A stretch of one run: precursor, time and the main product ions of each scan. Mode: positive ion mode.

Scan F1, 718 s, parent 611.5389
{611.538, 100},
{115.086, 34},
{369.311, 23},
{351.298, 16},
{609.353, 15},
{608.465, 12},
{352.287, 11},
{370.307, 8},
{592.573, 6},
{282.289, 5},
{313.276, 5},
{609.484, 5},
{104.104, 5},
{564.400, 4},
{358.324, 4},
{333.294, 4},
{116.073, 4},
{593.550, 4},
{141.066, 4},
{84.041, 3},
{565.408, 3},
{387.325, 3},
{401.307, 3},
{93.072, 3},
{328.307, 3},
{238.220, 3},
{316.208, 3},
{237.218, 3},
{594.426, 2},
{515.619, 2},
{605.846, 2},
{300.296, 2},
{445.480, 2},
{174.927, 2},
{279.220, 2},
{323.057, 2}

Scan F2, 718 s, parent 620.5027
{620.504, 100},
{604.471, 49},
{605.472, 23},
{617.480, 17},
{618.465, 8},
{202.120, 8},
{576.444, 7},
{216.138, 4},
{174.091, 4},
{617.389, 3},
{618.406, 3},
{599.520, 3},
{188.104, 3},
{217.146, 3},
{577.436, 2},
{606.468, 2},
{606.498, 2},
{578.441, 2},
{603.480, 2},
{604.322, 2}

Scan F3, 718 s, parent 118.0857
{118.086, 100},
{107.267, 3}

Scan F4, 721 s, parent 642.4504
{347.253, 100},
{624.441, 49},
{642.449, 41},
{321.239, 30},
{404.221, 27},
{625.448, 24},
{472.282, 23},
{349.164, 14},
{216.136, 12},
{348.254, 12},
{473.282, 11},
{350.172, 11},
{336.152, 10},
{405.227, 10},
{609.408, 8},
{418.234, 8},
{640.446, 8},
{364.191, 7},
{279.230, 7},
{540.369, 6},
{376.190, 6},
{325.266, 6},
{640.311, 6},
{351.188, 6},
{377.188, 6},
{352.189, 6},
{640.915, 6},
{640.554, 5},
{608.411, 5},
{406.235, 5},
{202.123, 5},
{350.213, 5},
{320.135, 5},
{440.246, 5},
{338.173, 5},
{347.137, 4}

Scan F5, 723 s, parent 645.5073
{645.508, 100},
{347.255, 38},
{321.239, 11},
{348.258, 7},
{642.472, 3},
{322.241, 2},
{643.484, 2}

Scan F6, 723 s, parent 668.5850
{325.272, 100},
{668.584, 83},
{665.528, 28},
{279.231, 18},
{307.266, 15},
{666.498, 13},
{149.139, 11},
{229.179, 10},
{326.273, 10},
{101.074, 10},
{370.327, 10},
{80.950, 8},
{82.075, 8},
{666.393, 8},
{305.182, 8},
{374.263, 7},
{104.126, 7},
{468.252, 7},
{203.142, 7},
{233.226, 7},
{134.030, 7},
{180.069, 7},
{255.165, 7},
{462.277, 7},
{623.513, 7},
{201.183, 7},
{373.280, 7},
{647.431, 7},
{240.139, 6},
{295.260, 6},
{665.442, 6},
{339.264, 6},
{353.245, 6},
{557.488, 6},
{599.352, 6}

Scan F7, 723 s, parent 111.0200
{97.011, 100},
{88.006, 83},
{79.000, 20},
{89.004, 17},
{83.997, 12},
{106.014, 12},
{80.007, 11},
{74.957, 10},
{100.010, 10},
{106.911, 9},
{91.008, 7},
{102.953, 5}

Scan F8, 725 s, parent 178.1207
{178.121, 100},
{119.047, 28},
{135.927, 11},
{120.045, 8},
{151.950, 8},
{137.924, 6},
{145.024, 5}

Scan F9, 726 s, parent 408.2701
{387.754, 100},
{388.749, 25},
{396.765, 20},
{388.254, 17},
{398.258, 13},
{389.261, 13},
{97.028, 11},
{397.260, 9},
{397.757, 8},
{389.755, 6},
{129.957, 6},
{163.156, 5},
{352.183, 5},
{246.150, 5},
{264.091, 5},
{173.133, 5},
{244.044, 5},
{385.785, 5},
{83.085, 5},
{90.055, 5},
{242.072, 5},
{380.253, 5},
{395.758, 5},
{398.760, 5},
{239.051, 5},
{216.027, 5},
{342.192, 5},
{386.735, 5},
{252.265, 4},
{188.011, 4},
{324.200, 4},
{335.234, 4},
{391.059, 4},
{102.968, 4},
{267.106, 4}

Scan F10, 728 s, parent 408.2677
{387.755, 100},
{388.256, 28},
{388.751, 26},
{389.758, 16},
{387.256, 13},
{283.104, 10},
{397.756, 10},
{337.159, 10},
{396.760, 10},
{389.260, 9},
{352.765, 9},
{123.045, 8},
{284.286, 8},
{111.078, 8},
{406.247, 7},
{147.117, 7},
{303.251, 7},
{398.740, 7},
{226.019, 6},
{189.977, 6},
{397.789, 6},
{112.989, 6},
{269.087, 6},
{386.757, 6},
{97.098, 6},
{388.714, 6},
{397.673, 6},
{331.150, 5},
{365.188, 5},
{81.036, 5},
{327.196, 5},
{385.704, 5},
{386.325, 5},
{240.191, 5},
{268.952, 5},
{288.978, 5}

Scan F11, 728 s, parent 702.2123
{371.099, 100},
{355.069, 49},
{299.061, 48},
{445.117, 45},
{225.041, 42},
{223.062, 39},
{359.027, 33},
{285.010, 32},
{559.472, 26},
{372.099, 25},
{429.091, 25},
{356.070, 24},
{447.114, 23},
{297.082, 22},
{373.098, 22},
{300.063, 21},
{560.481, 18},
{281.050, 18},
{267.002, 18},
{357.066, 16},
{224.059, 16},
{446.119, 16},
{360.035, 15},
{207.032, 15},
{702.208, 14},
{167.055, 11},
{430.091, 11},
{341.018, 10},
{286.006, 10},
{699.455, 9},
{298.080, 9},
{361.035, 9},
{698.960, 9},
{700.492, 9},
{226.044, 8},
{651.145, 8}

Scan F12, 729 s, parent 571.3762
{571.379, 100},
{434.246, 16},
{433.242, 11},
{365.168, 7},
{435.236, 5},
{391.182, 5},
{351.157, 4},
{392.184, 4},
{311.118, 4},
{405.253, 4},
{366.180, 3},
{379.199, 3},
{503.317, 3},
{417.215, 3},
{378.758, 3},
{550.549, 3},
{569.578, 3},
{227.010, 3},
{474.381, 3},
{568.394, 3},
{298.119, 3},
{404.232, 3},
{286.114, 3},
{313.129, 3},
{390.167, 3},
{523.478, 3},
{233.019, 2},
{432.201, 2},
{463.280, 2},
{467.188, 2},
{501.307, 2},
{149.111, 2},
{233.087, 2},
{264.266, 2},
{446.249, 2},
{569.355, 2}

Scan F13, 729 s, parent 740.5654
{740.564, 100},
{738.550, 12},
{578.507, 8},
{737.514, 7},
{603.547, 4},
{184.074, 4},
{395.357, 4},
{264.185, 4},
{309.249, 4},
{730.096, 4},
{449.212, 3},
{123.119, 3},
{476.307, 3},
{325.275, 3},
{233.076, 3},
{289.103, 3},
{317.238, 3},
{371.010, 3},
{651.319, 3},
{687.455, 3},
{191.106, 3},
{738.419, 3},
{163.077, 3},
{185.095, 3},
{609.360, 3},
{153.128, 2},
{339.910, 2},
{412.190, 2},
{616.499, 2},
{539.351, 2},
{580.535, 2},
{737.445, 2},
{259.202, 2},
{319.281, 2},
{485.248, 2},
{578.304, 2}

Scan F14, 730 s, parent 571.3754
{571.378, 100},
{433.233, 16},
{434.239, 12},
{365.173, 6},
{366.178, 4},
{379.187, 4},
{435.252, 3},
{284.294, 3},
{503.322, 3},
{377.166, 3},
{463.313, 3},
{528.404, 3},
{569.467, 3},
{569.362, 2},
{391.184, 2},
{392.205, 2},
{264.266, 2},
{138.070, 2},
{153.055, 2},
{224.071, 2},
{379.243, 2},
{227.066, 2},
{555.406, 2},
{282.274, 2},
{364.199, 2},
{432.225, 2},
{554.434, 2},
{181.081, 2},
{202.113, 2},
{329.236, 2},
{295.086, 2},
{197.080, 2},
{241.137, 2},
{312.326, 2},
{406.252, 2},
{554.503, 2}

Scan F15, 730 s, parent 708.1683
{708.172, 100},
{372.102, 17},
{225.041, 16},
{706.150, 16},
{706.483, 15},
{356.072, 15},
{571.467, 10},
{705.433, 10},
{705.493, 9},
{374.094, 8},
{87.044, 8},
{664.467, 8},
{448.120, 7},
{705.545, 7},
{302.057, 7},
{704.406, 7},
{357.055, 7},
{495.265, 7},
{705.254, 7},
{373.091, 6},
{189.114, 6},
{184.070, 6},
{285.240, 6},
{343.130, 6},
{607.386, 6},
{496.268, 6},
{663.461, 6},
{572.414, 5},
{705.190, 5},
{202.100, 5},
{355.073, 5},
{497.499, 5},
{539.089, 5},
{670.177, 5},
{678.998, 5},
{706.413, 5}

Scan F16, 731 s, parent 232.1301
{232.132, 100},
{204.099, 56},
{184.883, 24},
{205.103, 18},
{189.118, 17},
{117.960, 16},
{189.078, 13},
{150.067, 13},
{176.100, 12},
{149.071, 12},
{124.082, 9},
{184.852, 9},
{191.118, 8},
{191.062, 7}

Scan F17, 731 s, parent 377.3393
{377.342, 100},
{85.102, 22},
{328.165, 14},
{274.978, 12},
{277.956, 12},
{326.738, 12},
{335.047, 12},
{375.302, 11},
{166.048, 10},
{226.216, 10},
{218.021, 9},
{290.143, 9},
{309.020, 9},
{339.161, 9},
{175.107, 9},
{221.124, 9},
{195.062, 8},
{247.171, 8},
{153.090, 7},
{361.327, 7},
{112.088, 6},
{280.847, 6},
{374.387, 6},
{356.808, 6},
{154.048, 5},
{225.216, 5}

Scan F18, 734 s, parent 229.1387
{229.139, 100},
{186.980, 35},
{163.965, 19},
{204.103, 16},
{189.082, 11},
{156.077, 10},
{149.066, 10},
{187.099, 10},
{187.984, 10},
{172.089, 8},
{188.078, 8},
{174.092, 7}

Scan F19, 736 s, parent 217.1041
{217.104, 100},
{176.948, 18},
{174.955, 9},
{133.928, 8},
{190.124, 5},
{135.927, 5},
{215.145, 5},
{103.059, 4},
{159.120, 4},
{202.108, 4},
{90.981, 4},
{175.149, 4},
{198.952, 3},
{199.093, 3},
{153.938, 3},
{117.020, 3},
{189.045, 3},
{163.129, 2},
{175.127, 2},
{192.958, 2},
{159.968, 2},
{171.943, 2},
{174.895, 1}

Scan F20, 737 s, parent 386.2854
{106.064, 100},
{386.290, 12},
{131.000, 10},
{109.099, 9},
{302.144, 8},
{325.898, 7},
{197.006, 7},
{198.994, 6},
{263.065, 6},
{314.275, 6},
{359.910, 6},
{384.185, 6},
{270.179, 6},
{274.121, 6},
{135.120, 5},
{99.038, 5},
{384.275, 5},
{365.142, 4}

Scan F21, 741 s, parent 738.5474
{738.548, 100},
{735.470, 2},
{203.048, 1},
{185.008, 1},
{184.071, 1},
{701.538, 1},
{597.483, 1},
{721.532, 1},
{736.208, 1},
{736.447, 1},
{736.595, 1},
{281.045, 1},
{736.492, 1},
{122.107, 1},
{160.126, 1},
{264.258, 1},
{736.810, 1},
{689.448, 1},
{299.256, 1},
{438.316, 1},
{485.323, 1},
{552.511, 1},
{326.271, 1},
{641.116, 1},
{723.234, 1},
{98.985, 1},
{731.996, 1},
{444.702, 1},
{363.223, 1},
{509.425, 1},
{677.582, 1},
{422.190, 1},
{575.329, 1},
{698.623, 1},
{737.011, 1},
{212.998, 1}

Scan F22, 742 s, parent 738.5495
{738.552, 100},
{735.488, 9},
{736.518, 6},
{736.576, 6},
{734.486, 4},
{413.249, 4},
{184.068, 4},
{181.981, 3},
{433.282, 3},
{733.979, 3},
{736.458, 3},
{735.542, 3},
{355.124, 3},
{597.498, 3},
{252.056, 3},
{111.074, 3},
{120.095, 3},
{166.118, 3},
{173.117, 3},
{126.025, 3},
{131.026, 3},
{370.125, 3},
{347.257, 3},
{348.239, 3},
{431.306, 3},
{563.439, 3},
{102.124, 3},
{248.955, 3},
{276.073, 3},
{678.384, 3},
{235.130, 2},
{391.353, 2},
{510.459, 2},
{578.535, 2},
{733.734, 2},
{271.160, 2}

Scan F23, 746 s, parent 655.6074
{655.605, 100},
{636.585, 58},
{280.263, 38},
{262.249, 28},
{637.598, 27},
{298.274, 19},
{618.583, 18},
{511.473, 18},
{263.234, 18},
{652.460, 15},
{653.502, 14},
{357.275, 13},
{510.458, 9},
{509.458, 8},
{90.058, 8},
{264.239, 8},
{125.133, 7},
{639.602, 7},
{316.290, 7},
{211.204, 6},
{281.266, 6},
{638.599, 6},
{350.348, 6},
{619.585, 5},
{285.253, 5},
{637.517, 5},
{272.235, 5},
{603.527, 5},
{81.074, 4},
{133.096, 4},
{634.501, 4},
{79.055, 4},
{299.277, 4},
{191.193, 4},
{637.440, 4},
{357.353, 4}

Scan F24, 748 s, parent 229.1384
{229.137, 100},
{204.101, 24},
{161.085, 16},
{210.069, 10},
{145.950, 10},
{119.976, 9},
{189.083, 9},
{173.068, 9},
{181.972, 8},
{148.086, 8},
{149.071, 8},
{202.083, 8},
{204.068, 8},
{202.132, 7},
{129.971, 6},
{186.184, 6},
{211.123, 6}

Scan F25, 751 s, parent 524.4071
{524.408, 100},
{400.283, 84},
{508.379, 31},
{401.291, 26},
{202.121, 21},
{300.225, 19},
{230.152, 14},
{228.136, 13},
{187.100, 9},
{378.238, 9},
{509.415, 8},
{521.294, 7},
{355.246, 7},
{217.140, 6},
{480.360, 6},
{148.076, 6},
{481.351, 6},
{142.937, 6},
{218.153, 6},
{214.128, 5},
{219.148, 5},
{241.146, 5},
{217.081, 5},
{342.190, 5},
{178.098, 5},
{203.119, 5},
{242.151, 5},
{273.158, 5},
{285.200, 5},
{165.088, 5},
{255.153, 5},
{298.233, 5},
{203.073, 4},
{322.246, 4},
{400.205, 4},
{216.135, 4}

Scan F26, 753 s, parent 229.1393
{229.140, 100},
{204.099, 33},
{90.976, 15},
{181.973, 14},
{116.055, 10},
{110.133, 9},
{129.952, 9},
{158.097, 9},
{97.061, 8},
{160.076, 8},
{119.975, 7},
{174.094, 7},
{189.109, 7},
{217.105, 7},
{131.056, 6},
{155.001, 6},
{161.082, 6},
{189.078, 6},
{184.883, 6},
{172.977, 6},
{175.091, 6},
{146.956, 6},
{186.979, 4},
{102.090, 4}

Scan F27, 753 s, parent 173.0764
{173.078, 100},
{133.926, 22},
{154.087, 8},
{151.935, 6}

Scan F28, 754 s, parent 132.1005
{132.101, 100},
{86.096, 66},
{111.020, 42},
{121.968, 25},
{87.099, 13},
{106.014, 12},
{116.975, 5}

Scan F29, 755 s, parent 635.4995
{635.505, 100},
{355.262, 63},
{356.266, 13},
{247.168, 13},
{632.513, 12},
{633.495, 12},
{495.437, 11},
{632.452, 10},
{633.438, 10},
{159.119, 9},
{633.371, 9},
{109.099, 8},
{195.134, 8},
{592.437, 8},
{147.111, 7},
{591.481, 7},
{469.312, 7},
{603.425, 6},
{261.183, 6},
{618.435, 6},
{157.096, 6},
{137.065, 6},
{617.463, 6},
{632.099, 6},
{200.146, 5},
{259.177, 5},
{390.219, 5},
{459.217, 5},
{209.088, 5},
{209.115, 5},
{119.087, 5},
{493.422, 5},
{175.151, 5},
{497.884, 5},
{574.419, 5},
{633.318, 5}

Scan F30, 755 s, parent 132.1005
{86.096, 100},
{132.100, 71},
{120.024, 23},
{111.010, 14},
{83.037, 13},
{101.010, 12},
{128.962, 9},
{123.961, 8},
{120.962, 7},
{87.986, 7},
{97.002, 6}

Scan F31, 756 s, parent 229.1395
{229.137, 100},
{204.099, 25},
{186.975, 10},
{148.089, 10},
{184.883, 7},
{175.100, 6},
{129.969, 5},
{80.948, 5},
{143.072, 5},
{189.080, 5},
{145.952, 4},
{163.973, 3}

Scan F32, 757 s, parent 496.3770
{216.138, 100},
{234.148, 96},
{496.378, 78},
{188.106, 62},
{217.120, 12},
{189.117, 12},
{235.155, 11},
{453.333, 11},
{218.119, 9},
{217.142, 9},
{173.087, 6},
{190.087, 5},
{159.106, 5},
{205.108, 5},
{172.079, 4},
{219.120, 4}

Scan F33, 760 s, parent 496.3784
{496.379, 100},
{216.137, 54},
{234.150, 36},
{453.329, 31},
{188.102, 16},
{454.336, 12},
{494.402, 10},
{346.808, 9},
{165.089, 8},
{217.163, 8},
{141.163, 7},
{234.178, 6},
{81.072, 6},
{204.099, 6},
{202.117, 5},
{220.119, 5},
{312.184, 5},
{493.318, 5},
{493.362, 5},
{189.098, 5},
{217.119, 5},
{351.204, 5},
{441.181, 5},
{460.436, 5},
{236.987, 5},
{309.209, 5},
{429.370, 5},
{478.318, 5},
{494.347, 5},
{187.036, 5},
{217.202, 5},
{293.136, 5},
{375.242, 5},
{408.790, 5},
{235.138, 4},
{493.242, 4}

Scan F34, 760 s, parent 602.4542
{602.457, 100},
{323.152, 9},
{204.098, 8},
{348.155, 8},
{404.222, 7},
{376.191, 7},
{600.425, 6},
{516.343, 6},
{600.562, 5},
{599.457, 5},
{349.163, 4},
{600.473, 4},
{502.332, 4},
{544.371, 4},
{175.112, 4},
{321.120, 4},
{461.280, 3},
{587.428, 3},
{474.301, 3},
{572.414, 3},
{391.220, 3},
{336.164, 3},
{517.356, 3},
{175.146, 3},
{334.140, 3},
{446.264, 3},
{599.561, 2},
{534.936, 2},
{189.075, 2},
{239.247, 2},
{528.494, 2},
{599.391, 2},
{90.976, 2},
{133.060, 2},
{174.127, 2},
{259.173, 2}

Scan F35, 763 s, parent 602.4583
{602.453, 100},
{322.138, 9},
{323.152, 9},
{348.156, 8},
{349.162, 7},
{376.183, 6},
{446.267, 6},
{599.468, 6},
{173.082, 5},
{404.220, 5},
{517.354, 5},
{432.257, 5},
{516.334, 5},
{572.398, 5},
{474.291, 4},
{204.106, 4},
{502.332, 4},
{391.219, 4},
{324.154, 4},
{188.105, 4},
{363.182, 4},
{343.292, 4},
{390.204, 4},
{599.408, 4},
{544.379, 3},
{600.443, 3},
{135.081, 3},
{371.330, 3},
{600.506, 3},
{323.120, 3},
{335.149, 3},
{581.512, 3},
{530.355, 3},
{273.116, 3},
{448.348, 3},
{461.283, 3}

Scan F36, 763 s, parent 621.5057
{621.508, 100},
{618.491, 17},
{619.497, 9},
{365.264, 4},
{308.124, 4},
{606.483, 3},
{619.395, 3},
{604.470, 3},
{565.522, 3},
{99.043, 3},
{601.504, 3},
{267.125, 3},
{605.473, 3},
{601.466, 2},
{278.114, 2},
{279.140, 2},
{618.400, 2},
{332.200, 2},
{560.401, 2},
{181.053, 2},
{565.482, 2},
{293.106, 2},
{180.115, 2},
{366.263, 2},
{199.149, 2},
{218.121, 2},
{353.257, 2},
{203.124, 2},
{282.867, 2},
{497.378, 2},
{123.114, 2},
{327.307, 2},
{152.075, 1},
{220.095, 1},
{273.185, 1},
{262.099, 1}

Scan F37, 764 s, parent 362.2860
{106.062, 100},
{360.249, 13},
{314.929, 8},
{120.090, 8},
{105.042, 7},
{233.028, 7},
{308.734, 7},
{360.330, 7},
{339.231, 7},
{360.201, 7},
{305.076, 6},
{251.112, 6},
{307.150, 6},
{117.982, 6},
{332.036, 6},
{121.099, 5},
{329.184, 5},
{271.120, 5},
{362.288, 5},
{318.116, 4},
{326.742, 4},
{294.058, 4},
{326.126, 4}

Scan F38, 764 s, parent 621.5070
{621.505, 100},
{619.491, 17},
{618.495, 16},
{619.441, 10},
{604.469, 9},
{365.261, 6},
{116.070, 4},
{619.369, 4},
{591.477, 4},
{421.235, 4},
{480.430, 4},
{618.403, 3},
{336.287, 3},
{576.435, 3},
{366.265, 3},
{350.172, 3},
{383.323, 3},
{564.493, 3},
{564.523, 3},
{600.434, 3},
{606.450, 3},
{476.309, 3},
{579.598, 3},
{214.123, 3},
{259.205, 3},
{326.327, 3},
{81.031, 2},
{619.649, 2},
{240.100, 2},
{560.403, 2},
{86.098, 2},
{169.084, 2},
{324.340, 2},
{137.057, 2},
{278.039, 2},
{322.678, 2}

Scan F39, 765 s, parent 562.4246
{562.425, 100},
{308.125, 22},
{559.380, 9},
{295.116, 9},
{548.402, 8},
{309.134, 6},
{350.169, 6},
{258.182, 6},
{546.396, 6},
{267.129, 6},
{434.269, 5},
{490.331, 5},
{435.273, 4},
{294.110, 4},
{392.218, 4},
{364.189, 4},
{280.102, 4},
{406.254, 4},
{448.310, 4},
{518.366, 4},
{549.413, 4},
{448.281, 4},
{420.262, 3},
{293.100, 3},
{296.118, 3},
{560.508, 3},
{559.516, 3},
{379.210, 3},
{560.391, 3},
{400.287, 3},
{428.315, 3},
{504.352, 3},
{408.244, 3},
{214.116, 2},
{380.215, 2},
{393.227, 2}

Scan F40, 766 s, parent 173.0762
{173.079, 100},
{130.062, 10},
{145.032, 8},
{133.928, 6}

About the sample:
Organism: Mus musculus
Instrument: maXis
Preparation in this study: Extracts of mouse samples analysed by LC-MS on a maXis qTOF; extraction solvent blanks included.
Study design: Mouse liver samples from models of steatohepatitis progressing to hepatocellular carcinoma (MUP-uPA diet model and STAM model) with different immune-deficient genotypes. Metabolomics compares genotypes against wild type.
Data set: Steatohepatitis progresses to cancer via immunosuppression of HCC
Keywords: HCC, NAFLD, NASH
